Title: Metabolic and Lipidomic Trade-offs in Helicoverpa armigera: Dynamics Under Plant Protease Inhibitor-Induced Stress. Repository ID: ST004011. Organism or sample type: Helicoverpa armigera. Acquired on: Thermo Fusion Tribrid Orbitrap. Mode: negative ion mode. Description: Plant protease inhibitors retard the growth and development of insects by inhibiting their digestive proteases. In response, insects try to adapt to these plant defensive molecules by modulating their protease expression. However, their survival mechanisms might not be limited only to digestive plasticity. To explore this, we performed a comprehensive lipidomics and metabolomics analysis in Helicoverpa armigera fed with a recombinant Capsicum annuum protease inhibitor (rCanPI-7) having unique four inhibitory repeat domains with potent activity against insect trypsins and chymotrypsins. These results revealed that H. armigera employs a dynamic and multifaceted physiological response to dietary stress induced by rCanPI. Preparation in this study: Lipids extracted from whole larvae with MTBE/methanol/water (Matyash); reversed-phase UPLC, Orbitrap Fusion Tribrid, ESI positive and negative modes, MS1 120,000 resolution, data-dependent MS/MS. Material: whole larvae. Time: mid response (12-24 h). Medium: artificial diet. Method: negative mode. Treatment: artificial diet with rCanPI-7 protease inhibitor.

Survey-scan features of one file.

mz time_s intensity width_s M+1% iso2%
837.751 718 1.7e4 25 44 -
727.414 720 8.2e4 14 66 21
831.547 720 8.1e4 20 40 -
726.519 720 6.7e4 12 - -
924.597 720 5.7e4 36 - -
207.649 720 4.8e4 23 16 -
726.582 720 4.7e4 14 57 -
776.566 720 3.3e4 18 54 -
207.898 720 2.4e4 23 - -
207.652 720 2.0e4 27 - -
985.665 720 1.3e4 16 - -
207.901 720 1.1e4 23 - -
773.420 722 8.6e4 14 66 21
830.537 722 6.1e4 18 46 -
830.525 722 4.6e4 16 61 -
831.521 722 1.9e4 11 - -
207.775 722 1.8e4 18 - -
347.172 722 1.5e4 12 - -
301.167 723 8.4e4 12 19 -
830.669 723 2.8e4 29 - -
914.556 723 1.8e4 34 34 -
581.480 723 1.4e4 7 - -
302.166 723 1.1e4 9 - -
561.490 725 8.1e4 16 42 -
847.583 725 3.8e4 32 43 -
582.548 725 3.0e4 13 49 -
535.475 725 3.0e4 12 34 -
607.497 725 2.9e4 12 - -
703.579 725 1.8e4 12 - -
572.433 725 1.5e4 13 - -
800.629 727 7.8e4 18 46 -
467.412 727 5.7e4 13 - -
663.522 727 4.6e4 14 46 -
606.549 727 4.1e4 13 40 -
798.556 727 3.7e4 18 - -
881.536 727 2.5e4 27 - -
637.507 727 2.3e4 11 32 -
696.541 727 1.9e4 16 38 -
744.607 727 1.4e4 14 - -
802.518 727 1.4e4 22 - -
960.553 727 1.2e4 36 - -
714.547 729 3.7e4 18 - -
744.517 729 3.3e4 14 - -
610.508 729 2.5e4 13 - -
672.581 729 2.0e4 16 49 -
594.548 729 1.8e4 14 - -
635.563 729 1.5e4 25 - -
744.506 729 1.2e4 9 - -
1128.038 729 1.1e4 11 - -
564.538 731 3.9e4 14 42 -
1176.088 731 2.0e4 7 90 -
796.588 732 9.3e4 18 51 12
807.626 732 9.1e4 16 49 15
610.574 732 3.8e4 14 42 -
720.542 732 3.3e4 16 54 -
642.525 732 3.1e4 20 43 28
708.543 732 1.8e4 18 39 -
783.565 732 1.5e4 16 - -
820.550 734 6.8e4 14 49 -
808.548 734 6.1e4 14 41 -
678.531 734 6.0e4 16 46 -
880.532 734 5.4e4 23 - -
1161.737 734 2.5e4 36 68 -
858.721 734 2.4e4 18 81 -
910.625 734 2.0e4 14 47 -
618.524 734 1.8e4 21 - -
630.525 734 1.8e4 25 52 -
692.451 734 1.4e4 16 - -
610.591 734 1.4e4 7 - -
847.608 734 1.1e4 14 - -
627.532 736 5.0e4 22 49 -
906.547 736 2.6e4 18 51 -
802.642 736 2.6e4 11 39 -
649.554 736 1.8e4 14 43 -
716.561 736 1.7e4 13 - -
957.543 736 1.1e4 23 - -
875.611 736 1.0e4 18 - -
888.554 738 5.3e4 32 50 -
792.577 738 3.9e4 18 53 -
293.213 738 3.1e4 43 27 -
822.634 738 2.9e4 14 - -
851.621 738 2.7e4 13 61 -
695.494 738 2.0e4 16 56 -
704.551 738 1.7e4 25 - -
965.758 738 1.3e4 20 - -
876.535 738 1.1e4 14 - -
678.568 738 9.7e3 18 - -
1102.543 740 3.4e4 27 - -
1008.540 740 1.6e4 27 - -
877.584 740 1.0e4 11 - -
602.530 741 9.9e4 11 42 30
955.600 741 3.7e4 16 48 -
717.594 741 3.5e4 14 54 -
680.546 741 2.6e4 11 - -
894.549 741 2.2e4 25 53 -
1023.586 741 2.2e4 14 45 -
1009.543 741 2.0e4 9 - -
826.644 741 1.8e4 11 - -
882.624 741 1.8e4 23 80 -
930.506 741 1.6e4 18 70 -
